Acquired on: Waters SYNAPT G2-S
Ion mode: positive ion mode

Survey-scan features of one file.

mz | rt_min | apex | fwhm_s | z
194.118 | 1.80 | 1.2e3 | 17 | -
218.928 | 1.80 | 1.0e3 | 28 | -
279.092 | 1.80 | 8.9e2 | 17 | -
126.972 | 1.80 | 8.8e2 | 48 | -
155.987 | 1.80 | 4.3e2 | 20 | -
100.957 | 1.86 | 1.3e3 | 53 | -
182.081 | 1.94 | 3.8e3 | 26 | -
173.092 | 2.00 | 3.3e3 | 21 | -
136.076 | 2.07 | 6.1e3 | 13 | -
480.244 | 2.07 | 5.6e3 | 16 | -
596.324 | 2.07 | 4.1e3 | 30 | -
585.297 | 2.07 | 3.8e3 | 26 | -
156.077 | 2.07 | 2.1e3 | 21 | -
588.301 | 2.15 | 3.9e3 | 18 | -
583.300 | 2.15 | 3.8e3 | 21 | -
408.192 | 2.15 | 2.0e3 | 37 | -
221.138 | 2.36 | 3.8e3 | 25 | -
265.164 | 2.36 | 2.9e3 | 25 | -
654.328 | 2.44 | 3.9e3 | 12 | -
583.648 | 2.44 | 1.9e3 | 29 | -
241.104 | 2.50 | 6.0e3 | 26 | -
276.975 | 2.50 | 1.5e3 | 26 | -
195.099 | 2.50 | 1.4e3 | 55 | -
576.764 | 2.57 | 5.5e3 | 21 | 2
303.141 | 2.57 | 4.9e3 | 12 | -
629.342 | 2.65 | 2.2e3 | 29 | -
267.120 | 2.71 | 5.1e3 | 17 | -
558.281 | 2.71 | 5.0e3 | 14 | -
347.167 | 2.71 | 3.7e3 | 25 | -
702.367 | 2.71 | 3.3e3 | 21 | -
574.221 | 2.71 | 2.2e3 | 26 | 2
711.349 | 2.71 | 1.6e3 | 26 | -
676.343 | 2.71 | 1.2e3 | 29 | -
273.130 | 2.79 | 3.5e3 | 17 | -
585.212 | 2.79 | 1.6e3 | 26 | 2
306.985 | 2.79 | 1.2e3 | 47 | -
664.352 | 2.85 | 4.5e3 | 12 | -
672.346 | 2.85 | 4.1e3 | 26 | -
642.339 | 2.85 | 2.4e3 | 38 | -
589.686 | 2.85 | 1.5e3 | 26 | -
300.969 | 2.85 | 1.0e3 | 29 | -
391.193 | 2.93 | 3.0e3 | 21 | -
690.344 | 2.93 | 1.2e3 | 21 | -
413.265 | 2.99 | 2.8e3 | 50 | -
638.295 | 2.99 | 2.2e3 | 16 | -
170.097 | 2.99 | 1.5e3 | 119 | -
171.149 | 2.99 | 9.3e2 | 116 | -
317.157 | 3.05 | 3.3e3 | 21 | -
644.841 | 3.05 | 1.2e3 | 25 | -
679.331 | 3.14 | 2.7e3 | 21 | -
194.117 | 3.14 | 1.0e3 | 95 | -
393.207 | 3.20 | 7.6e2 | 24 | -
187.126 | 3.20 | 4.2e2 | 57 | -
751.379 | 3.28 | 6.1e3 | 13 | -
751.212 | 3.28 | 5.8e3 | 13 | -
373.146 | 3.28 | 3.1e3 | 21 | -
644.336 | 3.28 | 3.0e3 | 22 | -
627.309 | 3.28 | 1.2e3 | 36 | -
193.931 | 3.28 | 5.1e2 | 71 | -
267.121 | 3.34 | 5.9e3 | 24 | -
571.740 | 3.34 | 3.6e3 | 17 | -
580.744 | 3.34 | 2.2e3 | 20 | 2
465.265 | 3.42 | 4.9e3 | 16 | -
173.078 | 3.42 | 9.8e2 | 75 | -
137.964 | 3.42 | 6.5e2 | 66 | -
124.964 | 3.42 | 6.4e2 | 147 | -
114.965 | 3.42 | 4.9e2 | 134 | -
239.089 | 3.48 | 4.7e3 | 17 | -
361.183 | 3.48 | 3.0e3 | 20 | -
822.258 | 3.48 | 8.4e2 | 20 | -
111.969 | 3.48 | 6.7e2 | 66 | -
118.066 | 3.54 | 4.1e3 | 29 | -
479.245 | 3.54 | 3.0e3 | 12 | -
287.146 | 3.54 | 1.0e3 | 29 | -
439.169 | 3.62 | 5.6e3 | 15 | -
229.141 | 3.62 | 2.9e3 | 20 | -
149.907 | 3.62 | 5.6e2 | 69 | -
102.955 | 3.62 | 4.8e2 | 81 | -
793.374 | 3.62 | 4.5e2 | 32 | -
612.330 | 3.68 | 5.6e3 | 12 | -
411.198 | 3.68 | 4.4e3 | 12 | -
290.991 | 3.68 | 1.1e3 | 61 | -
284.974 | 3.68 | 7.3e2 | 25 | -
643.322 | 3.76 | 3.9e3 | 24 | -
509.292 | 3.76 | 2.8e3 | 20 | -
117.960 | 3.76 | 1.3e3 | 196 | -
838.224 | 3.76 | 4.8e2 | 54 | -
285.131 | 3.81 | 4.4e3 | 17 | -
405.209 | 3.81 | 2.5e3 | 20 | -
209.079 | 3.81 | 1.1e3 | 20 | -
833.751 | 3.81 | 9.0e2 | 17 | -
695.326 | 3.81 | 7.9e2 | 20 | -
215.890 | 3.81 | 7.5e2 | 54 | -
772.294 | 3.81 | 7.4e2 | 32 | -
131.951 | 3.81 | 6.0e2 | 151 | -
209.940 | 3.81 | 5.7e2 | 49 | -
179.918 | 3.81 | 4.7e2 | 74 | -
140.994 | 3.81 | 4.5e2 | 66 | -
188.938 | 3.81 | 4.5e2 | 33 | -
463.891 | 3.81 | 2.8e2 | 20 | -
768.361 | 3.89 | 4.9e3 | 24 | 2
317.193 | 3.89 | 3.6e3 | 20 | -
530.215 | 3.89 | 1.5e3 | 20 | 3
645.269 | 3.89 | 1.2e3 | 20 | 2
782.287 | 3.89 | 1.1e3 | 45 | -
124.956 | 3.89 | 6.7e2 | 74 | -
197.916 | 3.89 | 6.3e2 | 69 | -
116.975 | 3.89 | 5.5e2 | 52 | -
138.964 | 3.89 | 5.1e2 | 42 | -
646.295 | 3.89 | 4.6e2 | 20 | 2
144.982 | 3.89 | 3.9e2 | 42 | -
523.273 | 3.95 | 1.9e3 | 12 | -
192.948 | 3.95 | 1.3e3 | 98 | -
463.554 | 3.95 | 8.7e2 | 20 | -
394.171 | 3.95 | 5.2e2 | 17 | -
103.956 | 3.95 | 4.5e2 | 57 | -
435.255 | 4.01 | 5.9e3 | 24 | 1
814.549 | 4.01 | 4.0e3 | 20 | -
712.732 | 4.01 | 3.0e3 | 15 | -
712.858 | 4.01 | 2.8e3 | 20 | -
712.480 | 4.01 | 1.6e3 | 20 | -
814.416 | 4.01 | 1.6e3 | 25 | -
209.928 | 4.01 | 1.2e3 | 64 | -
713.117 | 4.01 | 1.0e3 | 29 | -
172.977 | 4.01 | 7.4e2 | 143 | -
222.960 | 4.01 | 5.5e2 | 29 | -
215.888 | 4.01 | 5.1e2 | 24 | -
606.981 | 4.09 | 4.8e3 | 12 | -
814.406 | 4.09 | 4.5e3 | 36 | -
814.264 | 4.09 | 3.6e3 | 24 | -
814.119 | 4.09 | 2.6e3 | 20 | -
712.605 | 4.09 | 2.5e3 | 29 | -
814.690 | 4.09 | 1.7e3 | 20 | -
814.835 | 4.09 | 1.4e3 | 25 | -
814.981 | 4.09 | 1.2e3 | 15 | -
331.172 | 4.09 | 1.1e3 | 33 | -
703.355 | 4.09 | 7.5e2 | 40 | -
633.647 | 4.09 | 7.1e2 | 29 | -
365.105 | 4.09 | 5.9e2 | 134 | -
199.181 | 4.09 | 4.6e2 | 42 | -
227.884 | 4.09 | 4.3e2 | 37 | -
150.914 | 4.09 | 3.9e2 | 45 | -
100.957 | 4.15 | 2.7e3 | 210 | -
667.669 | 4.15 | 2.3e3 | 17 | -
553.318 | 4.15 | 9.7e2 | 24 | -
268.910 | 4.23 | 3.8e3 | 86 | -
657.343 | 4.23 | 3.6e3 | 12 | -
575.313 | 4.23 | 1.7e3 | 12 | -
136.922 | 4.23 | 1.0e3 | 74 | -
667.502 | 4.23 | 1.0e3 | 22 | -
833.746 | 4.23 | 6.5e2 | 45 | -
771.799 | 4.23 | 6.0e2 | 29 | -
381.079 | 4.23 | 4.9e2 | 110 | -
713.354 | 4.23 | 4.7e2 | 32 | -
588.299 | 4.29 | 2.7e3 | 13 | -
694.757 | 4.29 | 1.6e3 | 12 | -
694.559 | 4.29 | 1.5e3 | 16 | -
694.359 | 4.29 | 1.4e3 | 16 | -
449.234 | 4.29 | 1.2e3 | 29 | -
361.219 | 4.37 | 4.4e3 | 34 | 1
181.053 | 4.37 | 5.6e2 | 42 | -
822.763 | 4.37 | 5.1e2 | 61 | -
140.069 | 4.43 | 6.2e3 | 20 | -
171.102 | 4.43 | 5.7e3 | 12 | -
118.065 | 4.43 | 4.8e3 | 34 | -
475.147 | 4.43 | 4.8e3 | 20 | -
477.142 | 4.43 | 2.5e3 | 20 | -
164.920 | 4.43 | 2.3e3 | 17 | -
156.979 | 4.43 | 1.3e3 | 20 | -
630.745 | 4.43 | 1.3e3 | 24 | -
735.875 | 4.43 | 1.2e3 | 24 | -
375.198 | 4.43 | 1.2e3 | 44 | -
601.748 | 4.43 | 8.2e2 | 36 | -
736.037 | 4.43 | 7.2e2 | 24 | -
631.033 | 4.43 | 6.7e2 | 20 | -
301.075 | 4.43 | 5.8e2 | 72 | -
155.987 | 4.49 | 4.9e3 | 20 | -
320.000 | 4.49 | 4.4e3 | 20 | -
479.281 | 4.49 | 3.9e3 | 29 | 1
413.265 | 4.49 | 2.9e3 | 25 | 1
109.102 | 4.49 | 8.3e2 | 24 | -
630.890 | 4.49 | 4.8e2 | 17 | -
782.285 | 4.57 | 1.3e3 | 32 | -
291.120 | 4.57 | 6.4e2 | 21 | -
586.310 | 4.63 | 2.0e3 | 24 | -
771.391 | 4.63 | 8.0e2 | 28 | -
602.250 | 4.63 | 6.7e2 | 45 | -
161.096 | 4.63 | 6.7e2 | 12 | -
196.911 | 4.63 | 6.1e2 | 57 | -
157.086 | 4.71 | 5.8e3 | 17 | -
144.102 | 4.71 | 1.1e3 | 201 | -
136.922 | 4.71 | 1.1e3 | 20 | -
597.341 | 4.71 | 8.8e2 | 20 | -
839.230 | 4.71 | 3.7e2 | 37 | -
639.806 | 4.77 | 1.8e3 | 12 | 2
151.922 | 4.77 | 1.8e3 | 73 | -
246.894 | 4.77 | 4.1e2 | 57 | -
282.221 | 4.77 | 2.9e2 | 57 | -
664.131 | 4.85 | 3.5e3 | 15 | -
181.933 | 4.85 | 1.2e3 | 151 | -
